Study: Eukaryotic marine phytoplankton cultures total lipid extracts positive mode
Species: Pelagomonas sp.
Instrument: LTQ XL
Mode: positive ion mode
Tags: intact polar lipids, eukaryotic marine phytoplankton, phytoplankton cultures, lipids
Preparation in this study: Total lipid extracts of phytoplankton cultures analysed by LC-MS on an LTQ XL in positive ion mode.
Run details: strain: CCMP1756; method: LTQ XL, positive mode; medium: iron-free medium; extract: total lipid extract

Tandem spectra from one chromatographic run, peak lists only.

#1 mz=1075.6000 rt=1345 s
319.0974 = 17 / 343.1886 = 23 / 344.1269 = 5 / 375.2423 = 25 / 376.2575 = 5 / 377.3546 = 6 / 407.2113 = 100 / 408.2154 = 10
669.5322 = 17 / 685.4622 = 4 / 987.5166 = 30 / 988.5594 = 9 / 1043.5996 = 34 / 1044.5801 = 31

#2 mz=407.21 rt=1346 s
245.2667 = 5 / 246.1279 = 7 / 277.2280 = 64 / 278.2475 = 5 / 319.1051 = 35 / 343.1965 = 100 / 344.2347 = 5 / 375.1626 = 53
376.1392 = 8

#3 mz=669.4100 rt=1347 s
221.1012 = 28 / 264.9939 = 21 / 299.1951 = 62 / 309.1246 = 25 / 343.1736 = 64 / 353.0205 = 14 / 371.3256 = 14 / 387.1188 = 9
405.3638 = 11 / 441.1055 = 9 / 459.2571 = 100 / 537.2581 = 11 / 581.5115 = 44 / 625.3102 = 53

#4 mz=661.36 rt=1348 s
255.0490 = 9 / 265.2138 = 9 / 291.3336 = 100 / 319.2899 = 12 / 335.2654 = 19 / 343.3098 = 11 / 441.5409 = 11 / 469.3532 = 21
535.4080 = 9 / 549.4985 = 10 / 573.5001 = 9 / 605.4370 = 41 / 617.4348 = 20 / 643.6305 = 9

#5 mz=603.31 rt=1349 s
177.0345 = 17 / 233.2585 = 21 / 235.1302 = 20 / 265.1555 = 15 / 277.2525 = 100 / 279.1664 = 13 / 299.2176 = 25 / 303.1376 = 13
309.1661 = 15 / 321.0751 = 63 / 403.0942 = 18 / 491.2153 = 83 / 515.3502 = 32 / 559.3504 = 25

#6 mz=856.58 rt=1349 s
236.1127 = 6 / 528.4088 = 100 / 529.4848 = 26 / 546.3908 = 76 / 547.4974 = 19

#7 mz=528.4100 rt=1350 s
144.1211 = 64 / 145.0734 = 5 / 162.1212 = 14 / 200.0730 = 37 / 218.1777 = 7 / 441.3139 = 38 / 442.3697 = 9 / 484.4831 = 100
485.5078 = 32

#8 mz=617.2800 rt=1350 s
177.0785 = 12 / 221.1239 = 15 / 235.1480 = 11 / 247.2833 = 35 / 279.1757 = 14 / 291.2097 = 100 / 299.1777 = 19 / 309.2059 = 18
317.2766 = 17 / 335.2211 = 73 / 485.2294 = 13 / 491.2438 = 48 / 529.2812 = 28 / 573.3901 = 31

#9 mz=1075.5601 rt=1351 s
295.3451 = 3 / 319.0933 = 12 / 343.1866 = 15 / 375.1328 = 23 / 376.1312 = 3 / 377.1716 = 6 / 407.2492 = 100 / 408.2919 = 8
669.4977 = 11 / 987.5397 = 14 / 988.6061 = 6 / 1043.5234 = 30 / 1044.5928 = 17

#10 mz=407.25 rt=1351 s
189.1454 = 3 / 245.2809 = 4 / 246.2534 = 9 / 277.1824 = 56 / 278.1135 = 4 / 319.0905 = 35 / 343.1534 = 100 / 344.1740 = 10
375.1549 = 55 / 376.3181 = 5

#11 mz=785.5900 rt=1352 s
236.1505 = 21 / 456.4197 = 96 / 457.4290 = 32 / 458.4981 = 4 / 472.4775 = 4 / 474.4367 = 87 / 475.4388 = 19 / 528.4115 = 100
529.4449 = 38 / 530.4197 = 34 / 546.4008 = 91 / 547.4215 = 31 / 548.4651 = 39 / 643.4807 = 7

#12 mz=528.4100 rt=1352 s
144.1200 = 52 / 145.0177 = 4 / 156.0226 = 3 / 200.1353 = 35 / 218.1022 = 11 / 441.5032 = 29 / 442.4036 = 3 / 451.4309 = 8
484.5100 = 100 / 485.5429 = 23

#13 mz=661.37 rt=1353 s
221.1439 = 27 / 291.2119 = 100 / 309.0879 = 16 / 335.1897 = 24 / 361.3023 = 11 / 381.1567 = 17 / 423.3845 = 11 / 467.4131 = 14
535.3613 = 46 / 549.2404 = 22 / 573.4647 = 28 / 605.4929 = 59 / 617.3914 = 28 / 643.6832 = 12

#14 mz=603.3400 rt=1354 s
177.1131 = 17 / 193.1777 = 11 / 221.1863 = 11 / 233.2504 = 31 / 235.0646 = 18 / 265.0615 = 11 / 277.1904 = 100 / 299.3005 = 25
303.2193 = 14 / 309.2497 = 13 / 321.0663 = 54 / 491.3105 = 85 / 515.2818 = 31 / 559.3821 = 41

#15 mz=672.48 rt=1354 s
221.1234 = 3 / 265.0936 = 3 / 285.1977 = 5 / 329.1194 = 5 / 459.2957 = 15 / 611.2750 = 3 / 655.3364 = 100 / 656.3405 = 17

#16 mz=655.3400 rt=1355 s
221.1016 = 24 / 265.1529 = 35 / 285.2203 = 43 / 309.2164 = 28 / 329.2626 = 67 / 353.2841 = 11 / 371.4373 = 14 / 397.1521 = 9
415.3791 = 19 / 435.4578 = 8 / 459.2255 = 100 / 549.2364 = 7 / 567.2790 = 32 / 611.3108 = 34

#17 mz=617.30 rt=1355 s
221.0465 = 15 / 235.1581 = 23 / 247.2393 = 29 / 255.1004 = 17 / 265.1429 = 15 / 279.1758 = 21 / 291.2223 = 100 / 309.1031 = 20
317.1960 = 25 / 335.1320 = 68 / 403.3254 = 16 / 491.2190 = 69 / 529.3659 = 37 / 573.3389 = 44

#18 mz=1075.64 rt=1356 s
319.1646 = 15 / 343.1835 = 23 / 375.1728 = 31 / 376.2756 = 7 / 377.2777 = 7 / 385.3763 = 4 / 407.1906 = 100 / 408.2175 = 13
669.5326 = 15 / 670.5059 = 5 / 987.4596 = 21 / 988.5414 = 13 / 1043.5269 = 41 / 1044.6342 = 26

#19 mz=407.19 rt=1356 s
245.1481 = 4 / 246.1432 = 7 / 277.1632 = 50 / 319.1652 = 27 / 343.1794 = 100 / 344.2917 = 8 / 375.1664 = 48 / 376.1413 = 5

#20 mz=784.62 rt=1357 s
236.1480 = 21 / 454.4199 = 9 / 455.3670 = 10 / 456.4171 = 93 / 457.4583 = 21 / 472.4407 = 9 / 473.4089 = 9 / 474.3991 = 69
475.4756 = 17 / 528.3849 = 100 / 529.4106 = 34 / 546.4641 = 90 / 547.4336 = 23 / 643.5676 = 10

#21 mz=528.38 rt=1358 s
144.0389 = 44 / 145.0791 = 7 / 162.0872 = 4 / 200.0844 = 30 / 201.2303 = 6 / 218.2027 = 6 / 225.2072 = 4 / 441.3109 = 31
442.1241 = 10 / 484.4694 = 100 / 485.5903 = 23

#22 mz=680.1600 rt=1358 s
291.2417 = 4 / 537.5514 = 11 / 619.2701 = 3 / 661.3271 = 100 / 662.3464 = 26 / 663.3983 = 3 / 678.5608 = 21

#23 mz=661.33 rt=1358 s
221.1072 = 19 / 255.2031 = 13 / 265.1171 = 13 / 291.2922 = 100 / 335.2846 = 28 / 467.2807 = 16 / 469.4442 = 13 / 535.3331 = 27
545.0474 = 14 / 549.4695 = 27 / 573.4307 = 37 / 605.4396 = 64 / 617.4987 = 26 / 618.5412 = 23

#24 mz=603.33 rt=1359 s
177.1136 = 17 / 221.0727 = 12 / 233.2024 = 22 / 235.1730 = 13 / 255.0767 = 12 / 265.1313 = 11 / 277.2944 = 100 / 299.1955 = 20
303.1536 = 12 / 309.1466 = 14 / 321.2042 = 63 / 491.1870 = 90 / 515.3418 = 35 / 559.3831 = 40

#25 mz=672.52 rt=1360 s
265.0560 = 4 / 285.1180 = 5 / 309.0655 = 5 / 329.1189 = 7 / 459.2787 = 13 / 654.2491 = 5 / 655.3880 = 100 / 656.4349 = 18

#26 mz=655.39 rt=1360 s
221.1496 = 29 / 265.0998 = 27 / 285.1810 = 60 / 309.1810 = 25 / 329.1393 = 46 / 353.1799 = 28 / 415.3505 = 17 / 441.4949 = 10
459.3083 = 100 / 460.1292 = 11 / 523.5219 = 13 / 567.3774 = 32 / 611.3199 = 33 / 637.2682 = 19

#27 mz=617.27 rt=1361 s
177.1263 = 13 / 221.1155 = 14 / 235.1101 = 16 / 247.2719 = 30 / 255.1811 = 14 / 279.0703 = 14 / 291.2791 = 100 / 299.1628 = 23
309.2144 = 12 / 317.2641 = 17 / 335.2003 = 56 / 491.3386 = 45 / 529.3338 = 35 / 573.4014 = 23

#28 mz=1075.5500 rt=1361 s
319.1949 = 11 / 343.1575 = 18 / 375.2023 = 23 / 376.2465 = 4 / 377.2451 = 4 / 407.2189 = 100 / 408.2307 = 8 / 669.4993 = 12
670.6195 = 5 / 987.5026 = 23 / 988.5847 = 9 / 1042.9691 = 4 / 1043.6030 = 31 / 1044.6624 = 15

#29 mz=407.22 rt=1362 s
246.1258 = 10 / 277.2422 = 46 / 278.3369 = 5 / 319.2109 = 30 / 343.1317 = 100 / 344.1451 = 4 / 375.1992 = 46 / 376.0887 = 4

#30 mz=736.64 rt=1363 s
236.1553 = 21 / 456.3979 = 52 / 457.5048 = 21 / 474.3676 = 33 / 475.3920 = 14 / 478.4088 = 13 / 479.4593 = 24 / 480.3887 = 84
481.4183 = 25 / 496.4431 = 15 / 497.4225 = 25 / 498.4362 = 100 / 499.4283 = 23 / 595.4520 = 30

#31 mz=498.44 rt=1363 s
236.1934 = 11 / 479.4046 = 33 / 480.3896 = 100 / 481.3769 = 23

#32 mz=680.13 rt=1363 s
291.1853 = 4 / 535.3112 = 4 / 537.4534 = 23 / 538.4854 = 5 / 619.1357 = 3 / 623.4172 = 5 / 661.3568 = 100 / 662.4150 = 29
678.4702 = 23

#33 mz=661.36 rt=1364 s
221.0736 = 13 / 255.0959 = 15 / 265.3142 = 12 / 291.3090 = 100 / 335.3182 = 14 / 379.3292 = 15 / 397.1713 = 12 / 535.3027 = 35
573.4150 = 35 / 605.4326 = 57 / 606.4881 = 12 / 617.3088 = 44 / 618.2966 = 32 / 646.5394 = 13

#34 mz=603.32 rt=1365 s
177.0966 = 13 / 221.1476 = 17 / 233.2443 = 31 / 235.1228 = 16 / 265.0551 = 16 / 277.2013 = 100 / 279.0907 = 20 / 299.1696 = 23
303.0864 = 21 / 321.2795 = 48 / 403.1500 = 20 / 491.2949 = 77 / 515.3825 = 42 / 559.3406 = 44

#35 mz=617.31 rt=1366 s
177.0961 = 14 / 221.0260 = 11 / 235.1747 = 14 / 247.1354 = 27 / 279.1469 = 12 / 289.1939 = 10 / 291.1902 = 100 / 299.2557 = 21
317.3332 = 19 / 335.2260 = 49 / 485.3149 = 11 / 491.2512 = 36 / 529.2827 = 31 / 573.4337 = 26

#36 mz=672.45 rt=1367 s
265.1592 = 4 / 285.1587 = 5 / 309.1179 = 4 / 329.1855 = 7 / 353.1339 = 3 / 459.2734 = 12 / 655.3580 = 100 / 656.4548 = 14

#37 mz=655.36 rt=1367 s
221.0213 = 45 / 241.2276 = 15 / 265.2032 = 48 / 285.1779 = 62 / 309.1509 = 55 / 329.1035 = 100 / 353.1411 = 32 / 397.2891 = 25
415.2585 = 20 / 435.1366 = 17 / 459.2747 = 95 / 460.0680 = 39 / 567.3812 = 47 / 611.4804 = 51

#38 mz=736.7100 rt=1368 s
236.1296 = 20 / 456.4494 = 56 / 457.4617 = 29 / 474.3848 = 35 / 475.5027 = 16 / 478.3895 = 19 / 479.4060 = 39 / 480.4244 = 83
481.4583 = 23 / 496.4463 = 24 / 497.4760 = 49 / 498.4309 = 100 / 499.4341 = 24 / 595.4759 = 37

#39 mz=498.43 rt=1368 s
236.1215 = 9 / 479.5179 = 57 / 480.4523 = 100 / 481.4975 = 22

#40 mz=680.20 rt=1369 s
291.2683 = 4 / 537.5946 = 25 / 538.6495 = 9 / 567.2886 = 4 / 573.3969 = 3 / 618.4409 = 5 / 619.3317 = 5 / 643.2143 = 4
647.4254 = 4 / 661.3232 = 100 / 662.3847 = 34 / 663.5333 = 5 / 668.3028 = 5 / 678.5792 = 22

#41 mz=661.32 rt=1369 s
221.1158 = 19 / 291.3414 = 51 / 309.0610 = 18 / 335.2006 = 11 / 504.2347 = 12 / 535.3234 = 10 / 537.2744 = 12 / 549.3309 = 27
550.9116 = 10 / 555.2179 = 10 / 605.3836 = 100 / 617.3752 = 28 / 618.3438 = 44 / 642.7961 = 11

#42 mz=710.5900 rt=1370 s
236.1150 = 22 / 428.4893 = 4 / 446.4141 = 5 / 454.3698 = 97 / 455.3861 = 25 / 456.4291 = 70 / 457.5104 = 16 / 472.4041 = 100
473.4056 = 24 / 474.3925 = 53 / 475.5029 = 13 / 482.3791 = 5 / 500.3463 = 6 / 664.3613 = 11

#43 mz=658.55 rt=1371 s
271.0887 = 4 / 315.1533 = 5 / 353.1009 = 3 / 459.3045 = 15 / 597.3076 = 4 / 641.3394 = 100 / 642.3918 = 20

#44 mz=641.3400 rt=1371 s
221.1426 = 15 / 227.1627 = 11 / 265.2186 = 17 / 271.2900 = 21 / 309.3677 = 19 / 315.0994 = 37 / 353.1410 = 13 / 415.1841 = 10
421.3356 = 13 / 459.3177 = 100 / 465.3561 = 10 / 509.5307 = 13 / 553.3985 = 32 / 597.3427 = 26

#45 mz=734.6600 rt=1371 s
236.1548 = 15 / 456.3686 = 48 / 457.3696 = 11 / 474.4391 = 26 / 475.3903 = 6 / 478.4081 = 87 / 479.4290 = 23 / 496.3502 = 100
497.4080 = 25 / 593.5367 = 4

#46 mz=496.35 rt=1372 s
236.1834 = 11 / 477.4716 = 3 / 478.4247 = 100 / 479.3857 = 22

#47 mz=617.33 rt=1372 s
177.1112 = 13 / 235.1686 = 15 / 247.1862 = 25 / 255.1630 = 11 / 265.1483 = 15 / 279.1501 = 19 / 291.1979 = 100 / 299.2111 = 25
309.1227 = 11 / 317.3074 = 17 / 335.1360 = 58 / 491.3579 = 46 / 529.3055 = 23 / 573.3026 = 29

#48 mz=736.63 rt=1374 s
236.2143 = 28 / 456.4013 = 73 / 457.4487 = 49 / 474.3986 = 42 / 475.4012 = 31 / 478.4058 = 35 / 479.4535 = 74 / 480.4054 = 94
481.4108 = 29 / 496.4120 = 45 / 497.5015 = 96 / 498.4397 = 100 / 499.4023 = 31 / 595.4749 = 61

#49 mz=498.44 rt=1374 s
236.1535 = 10 / 479.3522 = 91 / 480.3592 = 100 / 481.4655 = 24

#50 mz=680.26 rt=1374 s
291.3272 = 3 / 537.4951 = 14 / 617.3138 = 4 / 618.4155 = 6 / 619.3205 = 9 / 646.7681 = 4 / 647.4519 = 10 / 661.3136 = 100
662.3350 = 34 / 663.3257 = 7 / 678.5207 = 25

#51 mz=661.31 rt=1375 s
190.9891 = 7 / 255.1949 = 9 / 291.2804 = 35 / 309.2708 = 10 / 316.1922 = 7 / 467.2460 = 16 / 549.2668 = 21 / 550.5502 = 9
573.3135 = 20 / 605.4029 = 100 / 606.5140 = 14 / 617.1904 = 8 / 618.5585 = 17 / 639.0109 = 8

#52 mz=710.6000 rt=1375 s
236.2109 = 21 / 428.3892 = 5 / 446.3173 = 4 / 454.4419 = 88 / 455.4594 = 25 / 456.4158 = 68 / 457.3990 = 17 / 472.4256 = 100
473.5540 = 24 / 474.4620 = 51 / 475.5099 = 12 / 482.4264 = 5 / 569.4870 = 4 / 664.3788 = 12

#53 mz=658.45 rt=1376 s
265.0600 = 4 / 309.2187 = 4 / 315.1951 = 5 / 353.2310 = 3 / 459.2849 = 14 / 553.4338 = 3 / 641.3512 = 100 / 642.4398 = 16

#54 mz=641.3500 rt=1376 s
177.0544 = 19 / 221.0941 = 24 / 227.1652 = 12 / 265.1426 = 37 / 271.2875 = 24 / 309.2012 = 18 / 315.0506 = 53 / 353.1922 = 24
371.3173 = 16 / 459.2917 = 100 / 465.3441 = 13 / 509.3281 = 14 / 553.4223 = 31 / 597.3561 = 44

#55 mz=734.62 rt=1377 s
236.2011 = 16 / 456.3561 = 49 / 457.3840 = 17 / 474.3912 = 27 / 475.4412 = 9 / 476.4070 = 3 / 477.6766 = 8 / 478.4631 = 79
479.4410 = 22 / 495.4651 = 4 / 496.4001 = 100 / 497.4156 = 25 / 593.5272 = 5

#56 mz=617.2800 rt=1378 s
177.0933 = 13 / 221.0301 = 14 / 235.1877 = 13 / 247.2745 = 37 / 255.1606 = 12 / 279.1257 = 17 / 291.2433 = 100 / 299.1944 = 24
317.3588 = 22 / 335.1943 = 57 / 403.2355 = 14 / 491.2651 = 45 / 529.3991 = 33 / 573.3803 = 32

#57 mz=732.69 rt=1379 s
236.1381 = 25 / 454.4584 = 10 / 456.4366 = 92 / 457.5273 = 22 / 474.4496 = 78 / 476.3523 = 92 / 477.3694 = 22 / 478.4991 = 11
494.4044 = 100 / 495.4412 = 25 / 496.5202 = 13 / 645.5438 = 22 / 646.5425 = 10 / 714.3940 = 13

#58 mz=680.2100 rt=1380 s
537.5206 = 15 / 538.5511 = 8 / 567.3639 = 6 / 607.3427 = 5 / 618.3300 = 5 / 619.2329 = 11 / 623.3346 = 10 / 647.4217 = 16
648.3677 = 5 / 661.3441 = 100 / 662.3586 = 37 / 663.3351 = 10 / 670.1457 = 7 / 678.5508 = 17

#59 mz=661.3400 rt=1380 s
280.9276 = 21 / 291.2553 = 58 / 308.9275 = 18 / 335.2600 = 17 / 414.2717 = 14 / 447.4205 = 16 / 450.2364 = 14 / 467.1194 = 19
535.3266 = 16 / 549.1577 = 67 / 573.3820 = 19 / 605.4314 = 100 / 617.9915 = 97 / 643.3978 = 26

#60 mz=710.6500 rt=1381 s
236.1401 = 22 / 428.4001 = 5 / 446.3976 = 4 / 454.4045 = 94 / 455.3844 = 26 / 456.4191 = 74 / 457.5583 = 16 / 472.4283 = 100
473.4583 = 26 / 474.4400 = 53 / 475.4235 = 10 / 482.4758 = 4 / 569.4680 = 9 / 664.3062 = 15
